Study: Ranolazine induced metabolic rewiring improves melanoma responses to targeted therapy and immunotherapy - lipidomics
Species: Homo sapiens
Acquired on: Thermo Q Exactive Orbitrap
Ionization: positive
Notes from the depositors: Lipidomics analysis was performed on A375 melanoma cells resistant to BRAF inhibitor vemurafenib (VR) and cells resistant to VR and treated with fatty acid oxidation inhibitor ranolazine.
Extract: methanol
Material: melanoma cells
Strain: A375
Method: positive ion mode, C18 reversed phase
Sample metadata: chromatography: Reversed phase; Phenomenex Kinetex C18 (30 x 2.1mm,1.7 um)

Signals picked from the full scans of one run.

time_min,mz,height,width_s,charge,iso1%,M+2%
3.47,313.2380,4.2e4,5,-,-,-
3.49,863.6927,2.5e5,4,1,61,-
3.49,197.0814,1.4e5,6,-,-,-
3.49,211.0970,5.4e4,13,-,-,-
3.51,894.7548,3.0e5,6,1,66,-
3.51,844.7393,1.6e5,6,-,-,-
3.51,868.7401,1.4e5,6,-,-,-
3.51,970.7856,1.3e5,5,-,-,-
3.51,269.2117,4.0e4,8,-,-,-
3.53,870.7544,3.0e5,8,1,64,-
3.53,920.7698,2.7e5,6,-,-,-
3.53,794.7232,2.6e5,6,1,55,-
3.53,171.0655,5.8e4,13,-,-,-
3.56,808.7386,1.6e5,6,-,-,-
3.56,221.2225,1.6e5,27,-,-,-
3.56,972.8003,1.5e5,5,-,-,-
3.56,152.0709,7.2e4,16,-,-,-
3.58,757.6596,3.0e5,6,-,-,-
3.58,834.7550,2.5e5,5,-,-,-
3.58,702.6189,2.4e5,6,-,-,-
3.58,728.6341,2.2e5,6,-,-,-
3.58,359.2057,2.0e5,99,-,-,-
3.58,695.5739,2.0e5,6,-,-,-
3.58,478.3896,1.7e5,45,-,-,-
3.58,549.4883,1.5e5,6,-,-,-
3.58,446.3118,1.3e5,37,-,-,-
3.58,325.2014,1.2e5,104,-,-,-
3.58,285.1700,1.1e5,101,-,-,-
3.58,704.5808,1.1e5,28,-,-,-
3.58,295.1908,1.1e5,104,-,-,-
3.58,225.1125,1.1e5,101,-,-,-
3.58,385.2227,9.7e4,81,-,-,-
3.58,458.3115,9.7e4,21,-,-,-
3.58,462.3066,9.5e4,24,-,-,-
3.58,488.3585,8.9e4,22,-,-,-
3.58,201.1125,8.8e4,92,-,-,-
3.58,205.1227,8.3e4,87,-,-,-
3.58,207.1383,7.2e4,91,-,-,-
3.58,249.1488,7.1e4,86,-,-,-
3.60,383.3309,2.4e5,10,-,-,-
3.60,1365.2181,2.2e5,5,-,-,-
3.60,181.1225,1.9e5,114,-,-,-
3.60,466.2598,1.6e5,93,-,-,-
3.60,245.2265,1.4e5,9,-,-,-
3.60,205.1953,1.4e5,11,-,-,-
3.60,195.1019,1.4e5,112,-,-,-
3.60,311.1857,1.1e5,107,-,-,-
3.60,374.2177,1.0e5,91,-,-,-
3.60,444.2954,9.8e4,22,-,-,-
3.60,476.3221,9.5e4,15,-,-,-
3.60,474.3436,9.5e4,15,-,-,-
3.60,357.1914,9.1e4,90,-,-,-
3.60,434.2391,9.1e4,86,-,-,-
3.60,323.1858,9.1e4,90,-,-,-
3.60,219.1383,9.0e4,90,-,-,-
3.60,408.2237,8.7e4,88,-,-,-
3.60,327.1807,8.6e4,93,-,-,-
3.60,191.1796,8.4e4,15,-,-,-
3.60,416.2648,8.2e4,39,-,-,-
3.60,406.2442,8.1e4,78,-,-,-
3.60,165.1639,7.6e4,10,-,-,-
3.60,293.1748,7.4e4,87,-,-,-
3.60,395.3889,6.8e4,82,-,-,-
3.60,221.1539,6.6e4,86,-,-,-
3.62,247.2422,3.2e5,10,-,-,-
3.62,149.1326,3.2e5,10,-,-,-
3.62,229.1953,3.0e5,10,-,-,-
3.62,135.1169,2.9e5,10,-,-,-
3.62,723.6029,2.7e5,6,-,-,-
3.62,219.2109,2.7e5,10,-,-,-
3.62,1367.2338,2.5e5,5,1,94,-
3.62,198.1492,2.3e5,102,-,-,-
3.62,478.3172,2.3e5,99,1,27,-
3.62,137.0963,2.3e5,112,-,-,-
3.62,838.7831,2.2e5,6,-,-,-
3.62,418.2594,2.1e5,102,-,-,-
3.62,217.1953,2.0e5,10,-,-,-
3.62,195.1383,2.0e5,102,-,-,-
3.62,159.1170,1.8e5,14,-,-,-
3.62,551.5037,1.8e5,8,-,-,-
3.62,701.6237,1.8e5,5,-,-,-
3.62,378.2122,1.7e5,110,-,-,-
3.62,197.1175,1.6e5,111,-,-,-
3.62,283.1544,1.4e5,107,-,-,-
3.62,187.1483,1.3e5,9,-,-,-
3.62,460.3276,1.3e5,11,-,-,-
3.62,274.1653,1.2e5,93,-,-,-
3.62,432.2957,1.2e5,21,-,-,-
3.62,502.3375,1.2e5,14,-,-,-
3.62,301.2890,1.2e5,9,-,-,-
3.62,488.3229,1.1e5,17,-,-,-
3.62,175.1120,1.0e5,91,-,-,-
3.62,257.1387,1.0e5,96,-,-,-
3.62,181.0862,1.0e5,100,-,-,-
3.62,243.1231,9.6e4,93,-,-,-
3.62,460.2910,9.5e4,14,-,-,-
3.62,518.3334,9.4e4,18,-,-,-
3.62,416.3004,9.3e4,17,-,-,-
3.62,299.1494,9.1e4,91,-,-,-
3.62,504.3541,9.1e4,14,-,-,-
3.62,506.2971,8.9e4,28,-,-,-
3.62,430.3164,8.9e4,21,-,-,-
3.62,315.1808,8.5e4,90,-,-,-
3.62,516.3536,8.1e4,13,-,-,-
3.62,790.5619,8.1e4,18,-,-,-
3.62,430.2802,7.9e4,18,-,-,-
3.62,179.1795,7.7e4,5,-,-,-
3.62,367.2122,7.5e4,86,-,-,-
3.62,332.1707,7.5e4,87,-,-,-
3.62,397.2224,7.3e4,84,-,-,-
3.62,532.3492,7.0e4,19,-,-,-
3.62,309.2064,6.9e4,88,-,-,-
3.62,299.1858,6.9e4,88,-,-,-
3.62,287.1493,6.8e4,88,-,-,-
3.62,383.2433,6.8e4,86,-,-,-
3.62,546.3652,6.8e4,17,-,-,-
3.62,526.3181,6.5e4,83,-,-,-
3.62,242.1390,6.5e4,86,-,-,-
3.62,343.1756,6.4e4,90,-,-,-
3.62,270.1704,6.4e4,81,-,-,-
3.64,1343.2316,3.2e5,5,1,87,-
3.64,189.1639,3.0e5,10,-,-,-
3.64,706.6501,2.8e5,4,-,-,-
3.64,201.1639,2.7e5,9,-,-,-
3.64,865.8038,2.7e5,5,-,-,-
3.64,910.8228,2.6e5,5,-,-,-
3.64,169.1702,2.3e5,100,-,-,-
3.64,191.1069,2.2e5,100,-,-,-
3.64,336.2020,2.1e5,100,-,-,-
3.64,227.1281,2.0e5,109,-,-,-
3.64,1317.2182,1.9e5,5,-,-,-
3.64,163.1482,1.9e5,10,-,-,-
3.64,313.2888,1.8e5,9,-,-,-
3.64,133.1013,1.6e5,11,-,-,-
3.64,261.2578,1.5e5,10,-,-,-
3.64,145.1013,1.5e5,11,-,-,-
3.64,285.2580,1.4e5,9,-,-,-
3.64,213.1124,1.3e5,109,-,-,-
3.64,490.3377,1.3e5,13,-,-,-
3.64,173.1326,1.2e5,11,-,-,-
3.64,299.2735,1.2e5,8,-,-,-
3.64,432.2598,1.2e5,87,-,-,-
3.64,193.1953,1.1e5,10,-,-,-
3.64,474.3067,1.0e5,19,-,-,-
3.64,418.2803,1.0e5,65,-,-,-
3.64,281.1751,1.0e5,87,-,-,-
3.64,271.2422,9.9e4,6,-,-,-
3.64,151.1120,9.6e4,100,-,-,-
3.64,151.1483,9.5e4,19,-,-,-
3.64,404.2648,9.4e4,23,-,-,-
3.64,208.1183,9.1e4,92,-,-,-
3.64,163.1120,9.1e4,91,-,-,-
3.64,313.1651,8.6e4,90,-,-,-
3.64,464.2502,8.4e4,40,-,-,-
3.64,388.2696,8.3e4,78,-,-,-
3.64,295.1545,8.3e4,86,-,-,-
3.64,235.1332,8.3e4,88,-,-,-
3.64,374.2539,8.2e4,21,-,-,-
3.64,239.1645,8.2e4,90,-,-,-
3.64,520.3492,8.2e4,19,-,-,-
3.64,490.3018,8.1e4,36,-,-,-
3.64,309.1700,8.1e4,87,-,-,-
3.64,149.0963,8.1e4,88,-,-,-
3.64,153.0549,7.9e4,88,-,-,-
3.64,472.3271,7.8e4,26,-,-,-
3.64,402.2488,7.7e4,88,-,-,-
3.64,448.2907,7.6e4,21,-,-,-
3.64,353.3420,7.6e4,86,-,-,-
3.64,486.3434,7.4e4,36,-,-,-
3.64,506.3328,7.4e4,9,-,-,-
3.64,446.2752,7.2e4,81,-,-,-
3.64,410.2394,7.2e4,90,-,-,-
3.64,173.1175,7.1e4,88,-,-,-
3.64,325.1650,6.9e4,87,-,-,-
3.64,131.1183,6.8e4,91,-,-,-
3.64,229.1075,6.5e4,88,-,-,-
3.64,504.3175,6.3e4,71,-,-,-
3.66,141.1388,2.4e5,102,-,-,-
3.66,155.1069,1.9e5,102,-,-,-
3.66,215.1282,1.5e5,109,-,-,-
3.66,165.0913,1.3e5,105,-,-,-
3.66,223.1332,1.1e5,95,-,-,-
3.66,390.2125,1.0e5,96,-,-,-
3.66,301.1650,1.0e5,91,-,-,-
3.66,448.2548,1.0e5,92,-,-,-
3.66,376.2329,9.4e4,106,-,-,-
3.66,404.2281,8.6e4,88,-,-,-
3.66,255.1230,8.5e4,91,-,-,-
3.66,402.2853,8.4e4,57,-,-,-
3.66,221.1176,8.1e4,92,-,-,-
3.66,351.2171,7.2e4,81,-,-,-
3.66,419.3160,7.1e4,90,-,-,-
3.66,186.1128,6.6e4,88,-,-,-
3.66,353.1964,6.4e4,86,-,-,-
3.68,334.1864,2.5e5,102,-,-,-
3.68,139.0755,2.3e5,110,-,-,-
3.68,179.1069,2.1e5,107,-,-,-
3.68,318.1916,2.1e5,102,-,-,-
3.68,1347.2622,1.8e5,5,-,-,-
3.68,251.1645,1.8e5,105,-,-,-
